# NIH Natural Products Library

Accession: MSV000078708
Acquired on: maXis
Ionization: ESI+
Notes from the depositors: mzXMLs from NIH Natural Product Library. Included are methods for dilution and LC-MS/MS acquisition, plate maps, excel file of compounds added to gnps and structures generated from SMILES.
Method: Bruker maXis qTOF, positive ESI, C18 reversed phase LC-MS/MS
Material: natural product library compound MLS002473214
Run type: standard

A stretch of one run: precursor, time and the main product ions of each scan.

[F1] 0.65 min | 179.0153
strong (>30%): 101.0029 128.9427 121.9702
medium (5-30%): 101.9240

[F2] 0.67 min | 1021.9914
strong (>30%): 943.9998 497.8458 719.0830 872.5518 171.0572 158.9638 119.9609 780.6390 765.9561 762.6217

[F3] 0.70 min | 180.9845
strong (>30%): 101.0024 125.9658 128.9543
medium (5-30%): 99.9347 113.9689 149.9464 116.9092

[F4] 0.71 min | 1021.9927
strong (>30%): 943.9891 101.0035 365.1132 679.6284 720.2313 743.7292 299.8849 785.6355 944.0677 944.9512

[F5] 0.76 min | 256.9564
strong (>30%): 134.9540 103.0524 178.9475 136.9533 132.0805 105.0663 150.9514 172.1105 104.9359 134.1033

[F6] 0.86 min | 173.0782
strong (>30%): 156.9585 138.9613 134.9459
medium (5-30%): 120.9547 116.0069

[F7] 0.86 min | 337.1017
strong (>30%): 179.9633 152.9466 195.0422 216.8709 243.0704 197.9801
medium (5-30%): 184.0338

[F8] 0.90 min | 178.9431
strong (>30%): 101.0027 96.9411
medium (5-30%): 102.5178

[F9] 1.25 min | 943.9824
strong (>30%): 739.7767 153.0672 451.0233 760.7261 615.8389 257.8059 493.7551 716.9066 790.0029 797.7808

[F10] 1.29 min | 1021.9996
strong (>30%): 943.9908 101.0039 102.9999 594.3090 834.4175 312.2555 591.6870 841.0594 944.9648 429.9103

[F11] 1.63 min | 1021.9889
strong (>30%): 943.9740 201.0585
medium (5-30%): 944.1407 317.1385 563.0009 101.0059 708.7560 545.7797 818.2384 184.1203

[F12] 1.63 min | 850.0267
strong (>30%): 808.0016 234.9598 438.8994 342.9095 365.8931 98.0101 675.9855
medium (5-30%): 511.7841 563.9457 809.0303

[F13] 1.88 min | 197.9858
strong (>30%): 174.9716 112.9577 180.0223 162.9509 193.0021 138.9521 182.9098
medium (5-30%): 156.9603

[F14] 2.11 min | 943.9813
strong (>30%): 943.9865 408.0438 465.2003 729.7755 478.4244 670.3365
medium (5-30%): 521.8331 410.6814 602.8158 832.9410

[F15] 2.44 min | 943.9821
strong (>30%): 943.9789 428.7311 468.3436
medium (5-30%): 777.2178 433.9102 742.6658 777.3232 610.7531 308.1160 281.7992

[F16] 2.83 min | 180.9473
strong (>30%): 101.9501 123.8945
medium (5-30%): 114.9631

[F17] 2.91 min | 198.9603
strong (>30%): 138.9496 179.0754 156.9673 174.9683 138.9731

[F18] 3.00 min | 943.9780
strong (>30%): 943.9889 434.9180 486.7179 199.0289 767.6204
medium (5-30%): 915.8455 388.7856 639.0501 739.0845 293.2049

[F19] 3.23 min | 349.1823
strong (>30%): 188.9781 260.9220 227.9716 137.0909 218.9012 281.9765 255.9690 223.0640 171.8497 179.0383

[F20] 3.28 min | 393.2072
strong (>30%): 149.0246 203.8506 278.8365 170.9999 229.0814 350.9684
medium (5-30%): 326.3091

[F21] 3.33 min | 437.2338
strong (>30%): 349.9215 279.9245 257.9659 201.0528 337.8311 100.0639 358.8083 362.4139 412.7043

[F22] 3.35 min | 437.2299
strong (>30%): 437.2336 237.9774 286.9070 300.1259 102.0085 311.0713 243.1448 240.9062 296.2081 237.0847

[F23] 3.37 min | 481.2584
strong (>30%): 481.2612
medium (5-30%): 233.1144 367.1157 429.1014 360.2534 441.8642 273.0968 156.9949 360.2799
weak (<5%): 438.3820

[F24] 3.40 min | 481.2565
strong (>30%): 121.9504 271.2480 224.9012 312.0897 385.1010 200.8691 463.1754 360.2645 295.1913 479.2290

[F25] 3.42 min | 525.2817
strong (>30%): 525.2866
medium (5-30%): 325.1198 346.0562 389.8965 296.8727 240.8750 367.1155 224.9162 421.0626 413.2828

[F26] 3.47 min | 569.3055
strong (>30%): 368.1384 456.9899 560.7168 183.0791 483.2024 299.9362 324.8293 499.1651 314.8561 566.9692

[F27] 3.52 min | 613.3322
strong (>30%): 613.3304 431.8016 462.1612 486.7874 365.9228 296.8589 472.4995 367.1307 368.1419 272.0812

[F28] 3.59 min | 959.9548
strong (>30%): 367.1317 514.8270
medium (5-30%): 368.1434 542.9603 763.7921 418.3961 411.8633 107.9646 300.8710 688.9621

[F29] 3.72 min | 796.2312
strong (>30%): 367.1284 368.1343
medium (5-30%): 382.8704 611.2048 385.0856 644.9851 413.1286 527.5355 370.2493 451.1416

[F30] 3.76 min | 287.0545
strong (>30%): 213.0489 137.0254 139.0622 226.9417 241.0360 128.9563 275.1466 259.0570 172.9574 218.1918
